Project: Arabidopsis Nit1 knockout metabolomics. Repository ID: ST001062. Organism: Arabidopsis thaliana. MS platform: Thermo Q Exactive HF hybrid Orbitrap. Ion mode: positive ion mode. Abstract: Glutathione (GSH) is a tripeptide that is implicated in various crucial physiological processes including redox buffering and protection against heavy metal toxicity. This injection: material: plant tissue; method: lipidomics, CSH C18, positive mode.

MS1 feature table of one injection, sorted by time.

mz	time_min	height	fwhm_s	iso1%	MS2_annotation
824.553	3.27	9.0e6	2	54
808.558	3.27	8.9e6	3	47
397.272	3.27	6.6e6	2	23
267.268	3.27	5.9e6	2	20
600.417	3.27	5.9e6	2	-
813.513	3.29	1.2e7	4	48
788.508	3.29	9.4e6	2	44
780.526	3.29	7.7e6	2	52
806.537	3.29	6.7e6	3	58
811.498	3.31	1.1e7	2	51
585.431	3.32	1.6e7	2	40	C40H57O3+
394.296	3.35	1.0e7	2	25	C23H40NO4+
149.024	3.41	2.0e7	7	-	C8H5O3+
789.513	3.44	1.2e7	3	48
551.426	3.45	5.7e8	2	44
391.285	3.45	5.6e8	2	27
149.024	3.45	8.6e7	3	9	C8H5O3+
568.427	3.45	4.2e7	2	-
279.159	3.45	3.5e7	35	17
569.434	3.45	3.1e7	3	31	C40H57O2+
613.426	3.45	2.0e7	2	43
567.420	3.45	1.5e7	2	-
533.415	3.45	6.0e6	2	47
459.362	3.45	6.0e6	2	36
137.854	3.45	5.8e6	2	-
478.390	3.46	1.4e7	2	32
436.343	3.46	1.2e7	3	31
413.266	3.46	9.2e6	3	28
130.159	3.46	9.1e6	3	-	C8H20N+
585.431	3.46	7.5e6	5	46	C40H57O3+
591.418	3.46	5.4e6	3	38
371.316	3.48	1.6e8	2	24	Di(2-ethylhexyl) adipate, C22H42O4 [M+H]+
388.343	3.48	5.0e7	2	23	C22H42O4 [M+NH4]+
416.374	3.48	1.0e7	2	26
458.421	3.48	5.7e6	2	32	C27H56NO4+
636.461	3.49	6.6e6	2	38	C33H67NO8P+
856.525	3.50	6.6e7	2	52
808.554	3.50	1.2e7	2	48
872.529	3.50	1.1e7	2	52
595.473	3.50	1.0e7	2	39	C39H63O4+
338.342	3.50	7.2e6	2	22
736.501	3.52	2.5e7	2	48
741.456	3.52	1.6e7	2	49
772.489	3.55	9.1e6	2	47
750.508	3.56	1.5e8	2	46	C42H72NO8P [M+H]+
926.585	3.58	1.8e8	2	54
585.452	3.58	1.9e7	2	39	C37H61O5+
931.540	3.58	6.0e7	3	53
790.524	3.59	1.2e7	2	47
351.269	3.64	9.8e6	2	28	C25H35O+
312.326	3.64	5.8e6	2	22
767.471	3.65	1.1e7	2	47
762.516	3.65	6.4e6	3	47
216.086	3.67	7.9e6	89	13
338.342	3.68	9.1e7	2	24	C22H44NO+
431.179	3.68	2.6e7	3	28
360.324	3.68	7.4e6	2	21
755.472	3.69	1.7e7	2	49
750.516	3.69	1.5e7	2	43
850.597	3.70	9.6e6	3	54
791.529	3.70	9.3e6	2	49
820.550	3.70	5.7e6	2	52
774.565	3.70	5.6e6	2	47
761.498	3.70	9.8e6	2	43
429.373	3.73	1.7e7	3	29	C29H49O2+
764.524	3.73	1.2e7	3	47	C43H75NO8P+
186.058	3.73	1.0e7	42	7
858.541	3.74	4.3e7	2	51
784.550	3.74	9.5e6	4	43	C43H79NO9P+
940.601	3.74	5.5e6	2	53
551.426	3.75	8.8e7	2	45
568.428	3.75	2.1e7	3	48
874.545	3.75	1.8e7	2	49	PI 36:5, C45H77O13P [M+NH4]+
597.489	3.75	1.5e7	2	45	C39H65O4+
857.519	3.75	6.4e6	2	-
740.524	3.77	1.7e7	3	40
377.284	3.77	1.4e7	3	29
762.513	3.77	6.9e6	4	48
149.024	3.79	1.8e7	3	-	C8H5O3+
419.316	3.79	7.7e6	8	26
743.472	3.79	3.2e7	2	45
738.516	3.79	2.5e7	2	45
130.159	3.82	1.2e7	24	-	C8H20N+
752.524	3.83	1.7e8	2	48	C42H75NO8P+
774.505	3.83	7.7e6	2	48	C42H74NO8P [M+Na]+
933.556	3.84	3.3e7	2	56
928.600	3.85	4.8e7	3	54
769.485	3.86	4.0e7	2	49
818.555	3.86	8.5e6	2	47
792.565	3.86	6.2e6	4	46
764.532	3.87	3.5e9	3	48
585.452	3.87	5.4e8	3	40	C37H61O5+
335.258	3.87	4.6e7	3	26	C21H35O3+
307.227	3.87	3.7e7	3	20	C19H31O3+
191.129	3.87	3.4e7	3	13
191.135	3.87	2.8e7	3	12
567.441	3.87	2.6e7	3	49	C37H59O4+
747.505	3.87	1.9e7	3	42
191.380	3.87	1.7e7	3	-
191.385	3.87	1.3e7	3	-
729.493	3.88	6.3e6	3	59
551.426	3.90	2.5e7	2	48
778.539	3.92	2.2e9	2	49	C44H76NO8P [M+H]+
194.631	3.92	2.3e7	2	-
194.637	3.92	1.5e7	2	-
194.882	3.92	1.1e7	2	-
194.888	3.92	7.3e6	2	-
954.616	3.94	7.7e8	3	57
238.649	3.94	7.9e6	3	19
613.483	3.95	8.6e7	3	44	C39H65O5+
959.571	3.95	1.2e7	3	58
822.565	3.96	6.3e6	3	49	C46H80NO9P [M+H]+
834.541	3.97	1.7e8	2	47
130.159	3.97	7.6e6	5	-	C8H20N+
934.641	3.98	6.2e6	2	65
571.473	3.99	4.3e8	3	41	C37H63O4+
743.487	3.99	1.4e8	3	43
788.545	3.99	7.4e6	4	58
760.513	3.99	6.1e8	3	45
740.524	3.99	1.7e7	3	44	C41H75NO8P+
397.383	3.99	8.0e6	3	27
594.473	3.99	7.0e6	3	-
190.125	3.99	6.1e6	3	-
573.487	4.01	1.2e8	3	37
850.545	4.01	9.1e7	2	50	PI 34:3, C43H77O13P [M+NH4]+
833.518	4.01	4.2e7	2	25
766.538	4.01	4.2e7	3	43
818.555	4.01	1.6e7	2	46
848.581	4.01	8.0e6	2	56	C48H82NO9P [M+H]+
860.557	4.01	7.7e6	4	45
790.547	4.01	6.6e6	2	46
149.023	4.03	1.5e7	6	-	C8H5O3+
736.492	4.03	1.1e8	2	47	PE 36:6, C41H70NO8P [M+H]+
784.549	4.04	9.8e6	3	54	C43H79NO9P+
734.522	4.04	9.7e6	2	44
876.561	4.04	5.7e6	4	53	PI 36:4, C45H79O13P [M+NH4]+
728.524	4.07	4.1e7	3	44	C40H75NO8P+
279.159	4.08	2.9e7	14	-
149.024	4.08	2.0e7	11	9	C8H5O3+
186.058	4.08	1.0e7	11	-
820.550	4.08	1.0e7	2	51
769.487	4.08	1.0e7	4	48
909.556	4.08	9.0e6	2	50
783.503	4.08	8.2e6	2	51
391.285	4.08	7.3e6	16	24
904.600	4.08	6.7e6	2	52
758.498	4.08	1.4e7	3	44
939.549	4.09	8.2e6	3	77
740.532	4.10	1.9e7	3	45
745.487	4.11	1.4e7	3	47
130.159	4.12	1.3e7	18	-	C8H20N+
712.492	4.13	6.5e6	7	43	C39H71NO8P+
935.571	4.13	9.8e6	3	56
728.524	4.15	7.2e7	3	44	C40H75NO8P+
754.539	4.16	2.7e8	3	47
762.529	4.16	9.2e7	3	45	PG 34:3, C40H73O10P [M+NH4]+
573.488	4.16	7.5e7	3	41
930.616	4.16	2.9e7	3	58
745.503	4.16	2.2e7	3	46	C40H73O10P [M+H]+
771.502	4.19	6.3e7	2	48
794.579	4.19	1.2e7	3	40
749.520	4.19	6.0e6	3	45
766.548	4.20	1.0e9	3	49
587.467	4.20	1.5e8	3	41
335.258	4.20	1.6e7	2	21	C21H35O3+
309.243	4.20	1.2e7	2	28	C19H33O3+
191.633	4.20	1.1e7	3	14
569.457	4.20	1.1e7	3	47	C37H61O4+
191.884	4.20	5.6e6	3	-
191.639	4.20	7.0e6	3	13
732.563	4.21	4.5e7	2	46	C40H77NO10 [M+H]+
570.510	4.21	1.1e7	2	37	C34H68NO5+
780.555	4.24	3.0e9	3	50	C44H78NO8P [M+H]+
195.135	4.24	3.2e7	3	12
195.141	4.24	2.1e7	3	12
195.386	4.24	1.6e7	3	-
195.391	4.24	9.9e6	3	-
474.416	4.25	1.1e7	3	28	DG 24:0, C27H52O5 [M+NH4]+
956.631	4.26	1.7e8	3	59
616.498	4.27	7.5e6	4	20
836.556	4.28	5.7e7	3	45
792.563	4.30	3.1e9	3	50
613.483	4.30	4.5e8	3	45	C39H65O5+
335.258	4.30	6.1e7	2	20
198.137	4.30	3.3e7	3	14
595.472	4.30	2.4e7	3	41	C39H63O4+
198.143	4.30	2.3e7	3	14
797.518	4.30	1.9e7	4	43
775.537	4.30	1.6e7	2	38
198.388	4.30	1.6e7	3	-
198.394	4.30	1.1e7	3	-
573.488	4.32	1.9e8	3	40
762.529	4.34	2.1e8	3	45	PG 34:3, C40H73O10P [M+NH4]+
745.503	4.34	5.5e7	4	45	C40H74O10P+
742.539	4.34	4.2e7	4	44	C41H76NO8P [M+H]+
820.596	4.34	8.9e6	5	49
850.597	4.34	6.4e6	3	49
575.504	4.34	1.1e8	3	38
852.561	4.34	7.6e7	3	48	PI 34:2, C43H79O13P [M+NH4]+
835.534	4.34	3.8e7	3	47	C43H79O13P [M+H]+
130.159	4.36	1.1e7	4	-	C8H20N+
738.508	4.37	6.0e8	2	45	PE 36:5, C41H72NO8P [M+H]+
768.555	4.37	5.2e7	4	45
982.647	4.37	4.8e7	3	59
806.570	4.37	4.3e7	3	53	PC 38:6, C46H80NO8P [M+H]+
184.624	4.37	6.2e6	2	-
752.523	4.38	8.4e6	3	48
816.517	4.38	7.0e6	3	59
754.540	4.39	2.8e7	3	47
987.603	4.39	9.1e6	3	60
730.540	4.41	8.3e7	3	46	C40H77NO8P+
149.024	4.41	2.0e7	8	9	C8H5O3+
822.565	4.41	1.4e7	3	51	C46H80NO9P [M+H]+
760.514	4.43	1.2e7	4	45	PS 34:2, C40H74NO10P [M+H]+
279.159	4.44	2.9e7	15	18
186.058	4.44	1.1e7	13	8
130.159	4.45	1.3e7	12	10	C8H20N+
688.492	4.45	7.4e6	6	38	C37H71NO8P+
391.285	4.45	6.4e6	14	25
808.550	4.45	5.8e6	3	50
404.778	4.45	5.6e6	3	58
742.547	4.45	1.3e7	3	48	C41H77NO8P+
747.503	4.45	1.0e7	3	45
714.508	4.45	6.4e6	6	45	C39H73NO8P+
149.024	4.46	1.9e7	3	-	C8H5O3+
794.571	4.49	1.2e7	3	45	C45H80NO8P [M+H]+
846.587	4.49	1.1e7	3	48
602.479	4.49	1.0e7	3	40	DG 34:6, C37H60O5 [M+NH4]+
764.544	4.51	9.3e7	3	45	PG 34:2, C40H75O10P [M+NH4]+
575.504	4.51	8.4e7	3	40	C37H67O4+
747.519	4.51	2.5e7	3	44	C40H75O10P [M+H]+
848.582	4.52	6.4e6	3	50	C48H82NO9P [M+H]+
773.518	4.54	1.7e7	2	48
768.562	4.56	2.8e8	3	50
589.483	4.56	3.3e7	3	40	C37H65O5+
742.548	4.56	2.3e7	2	50
571.472	4.56	6.3e6	2	41	C37H63O4+
337.274	4.56	5.9e6	2	-	C21H37O3+
756.555	4.57	2.2e9	3	47
189.135	4.57	2.3e7	3	-
189.141	4.57	1.6e7	3	-
189.386	4.57	1.0e7	3	-
189.391	4.57	6.9e6	3	-
782.571	4.59	2.1e9	5	49
932.632	4.59	3.0e8	3	56
591.499	4.59	2.7e7	3	48
195.890	4.59	1.1e7	5	-
195.895	4.59	6.9e6	5	-
313.274	4.59	6.4e6	3	-	C19H37O3+
184.074	4.59	5.8e6	4	-	C5H15NO4P+
195.639	4.60	2.2e7	5	13
195.645	4.60	1.4e7	5	13
786.582	4.62	8.7e6	5	10
812.556	4.64	1.4e7	3	48	SQDG 32:0, C41H78O12S [M+NH4]+
958.647	4.64	5.0e7	3	56
799.533	4.66	1.7e7	5	-
794.578	4.66	7.2e8	3	51
615.499	4.66	9.1e7	3	45	C39H67O5+
335.258	4.66	9.6e6	3	22	C21H35O3+
337.274	4.66	9.3e6	3	26
597.488	4.66	7.4e6	3	36
198.641	4.66	7.1e6	3	-
549.488	4.67	1.3e8	3	38	C35H65O4+
738.529	4.68	8.8e7	3	39	PG 32:1, C38H73O10P [M+NH4]+
721.502	4.68	2.9e7	3	40	C38H73O10P [M+H]+
716.568	4.68	8.8e7	3	45	C40H78NO9+
744.555	4.68	8.2e7	3	47	C41H78NO8P [M+H]+
838.572	4.68	1.6e7	3	50
554.515	4.68	1.5e7	3	35	C34H68NO4+
800.537	4.68	9.4e6	4	25
822.610	4.68	7.5e6	4	49
718.539	4.70	7.4e6	3	42
698.500	4.71	8.2e6	2	51	C42H68NO7+
714.508	4.73	5.1e8	3	43	PE 34:3, C39H72NO8P [M+H]+
764.544	4.73	9.7e7	3	46	PG 34:2, C40H75O10P [M+NH4]+
808.586	4.73	9.3e7	4	50
575.504	4.73	8.8e7	3	40
747.518	4.73	2.4e7	3	48	C40H76O10P+
728.524	4.73	9.0e6	3	51	C40H75NO8P+
740.524	4.75	5.6e8	3	46	PE 36:4, C41H74NO8P [M+H]+
984.663	4.75	9.4e6	2	55
185.127	4.75	5.7e6	3	12
770.570	4.78	2.2e7	4	49	C43H80NO8P [M+H]+
820.595	4.79	1.8e7	2	55
784.548	4.79	1.0e7	2	50
392.778	4.79	7.2e6	3	44
825.550	4.79	8.2e6	2	53
399.363	4.79	8.1e6	3	31
149.024	4.80	2.2e7	18	-	C8H5O3+
391.285	4.80	7.2e6	18	26
205.086	4.80	5.6e6	18	-	C12H13O3+
690.508	4.82	1.0e7	4	43	C37H73NO8P+
702.508	4.83	8.1e6	3	38	PE 33:2, C38H72NO8P [M+H]+
905.508	4.83	6.3e6	2	80
551.504	4.86	2.6e7	4	41	C35H67O4+
740.546	4.86	1.7e7	3	39
770.571	4.87	5.3e7	3	47	C43H80NO8P [M+H]+
279.159	4.87	3.3e7	19	18
850.597	4.89	8.3e6	3	54
946.648	4.89	5.5e6	3	66
732.555	4.89	9.0e7	6	44
796.586	4.90	2.7e7	4	48	C45H83NO8P+
186.058	4.90	1.0e7	11	-
603.535	4.90	8.3e6	2	45	C39H71O4+
880.593	4.90	6.3e6	3	50	PI 36:2, C45H83O13P [M+NH4]+
577.520	4.93	6.1e7	3	40	C37H69O4+
766.560	4.93	5.2e7	3	44	PG 34:1, C40H77O10P [M+NH4]+
130.159	4.93	1.4e7	19	-	C8H20N+
749.534	4.93	1.4e7	3	41	C40H77O10P [M+H]+
744.564	4.93	5.8e6	3	46
780.552	4.95	8.7e6	6	49	C42H80NO8P [M+Na]+
758.571	4.97	2.6e9	4	47	C42H81NO8P+
189.639	4.97	2.7e7	4	12
189.645	4.97	1.8e7	4	12
189.895	4.97	8.2e6	4	-
189.890	4.98	1.2e7	4	-
934.647	4.99	1.9e8	3	53
313.274	4.99	1.4e7	5	24	C19H37O3+
630.509	4.99	9.7e6	4	48	DG 36:6, C39H64O5 [M+NH4]+
337.274	4.99	9.7e6	4	31	C21H37O3+
575.504	4.99	8.8e6	4	28	C37H67O4+
717.591	4.99	8.7e6	4	35	SM 35:1;O2, C40H81N2O6P [M+H]+
939.602	5.02	5.8e6	2	54
784.586	5.05	9.3e8	4	50
770.579	5.05	1.7e8	4	49
591.499	5.05	2.3e7	4	40
196.143	5.05	9.7e6	4	12
806.568	5.05	6.9e6	4	56
874.618	5.05	6.2e6	4	53
196.149	5.05	6.1e6	4	12
413.378	5.06	6.1e7	2	32
690.508	5.06	7.0e6	7	51
796.594	5.06	1.5e8	3	50
617.515	5.06	1.8e7	3	43	C39H69O5+
775.534	5.06	1.6e7	4	48
960.663	5.06	6.4e6	3	53
149.024	5.09	2.2e7	12	-	C8H5O3+
801.549	5.10	3.3e7	4	49
744.555	5.12	6.6e6	3	43
810.602	5.12	7.6e7	3	52	C46H84NO8P [M+H]+
746.570	5.13	1.2e7	3	46
575.503	5.14	6.5e6	3	37
716.524	5.14	7.4e8	3	44	PE 34:2, C39H74NO8P [M+H]+
730.539	5.14	9.7e6	3	47	C40H77NO8P+
179.128	5.14	7.8e6	3	-
784.586	5.17	6.0e8	4	49
196.143	5.17	6.3e6	4	13
960.663	5.19	4.1e7	4	57
742.539	5.21	5.9e7	4	47	PE 36:3, C41H76NO8P [M+H]+
965.618	5.22	1.6e7	3	62
822.610	5.22	7.4e6	4	56
919.559	5.22	1.2e7	3	60
766.560	5.23	1.0e7	6	45	PG 34:1, C40H77O10P [M+NH4]+
885.554	5.23	6.1e6	7	65
430.381	5.24	1.6e7	4	33
429.373	5.24	8.6e6	3	-
577.520	5.25	1.3e7	6	38	C37H69O4+
907.523	5.26	2.5e8	6	74
906.516	5.27	5.4e6	4	-
149.024	5.28	2.2e7	4	-	C8H5O3+
772.586	5.29	5.6e7	3	48	C43H82NO8P [M+H]+
768.555	5.29	2.6e7	3	47
929.505	5.29	1.0e7	2	71
953.618	5.29	5.5e6	2	59
149.024	5.30	2.5e7	6	-	C8H5O3+
397.383	5.30	1.5e7	2	30
392.778	5.30	7.0e6	3	39
716.524	5.31	7.9e6	3	43	PE 34:2, C39H74NO8P [M+H]+
784.550	5.31	1.2e7	3	49
742.540	5.32	1.8e8	2	47	PE 36:3, C41H76NO8P [M+H]+
798.602	5.32	3.3e7	2	49	C45H85NO8P+
764.522	5.32	7.1e6	3	49	C41H76NO8P [M+Na]+
905.580	5.32	5.5e6	3	70
889.513	5.33	9.6e6	3	71
734.571	5.36	1.9e7	4	42
915.603	5.39	2.7e7	3	53
149.024	5.39	2.3e7	12	-	C8H5O3+
910.648	5.39	2.0e7	3	51
611.556	5.39	7.1e6	4	49
637.481	5.40	1.4e7	2	43	C39H66O5 [M+Na]+
632.526	5.41	6.6e7	3	44	DG 36:5, C39H66O5 [M+NH4]+
782.568	5.42	7.0e6	4	51
760.587	5.44	5.7e8	4	47	C42H82NO8P [M+H]+
579.535	5.44	2.6e7	4	42	C37H71O4+
768.576	5.44	1.8e7	3	46	PG 34:0, C40H79O10P [M+NH4]+
751.550	5.44	5.9e6	3	42
190.143	5.44	5.8e6	4	-
730.539	5.45	5.9e6	3	49	PE 35:2, C40H76NO8P [M+H]+
936.663	5.46	4.1e7	3	60
575.504	5.46	8.6e6	3	39	C37H67O4+
772.594	5.46	1.5e8	3	49
313.274	5.46	1.3e7	4	22	C19H37O3+
339.290	5.46	7.9e6	4	23	C21H39O3+
337.274	5.46	6.4e6	3	18	C21H37O3+
777.550	5.48	3.3e7	3	48
941.619	5.48	8.9e6	6	53
907.523	5.53	4.1e7	4	74
798.610	5.53	1.8e7	4	48
803.565	5.53	1.2e7	4	49
910.527	5.53	6.2e6	3	26
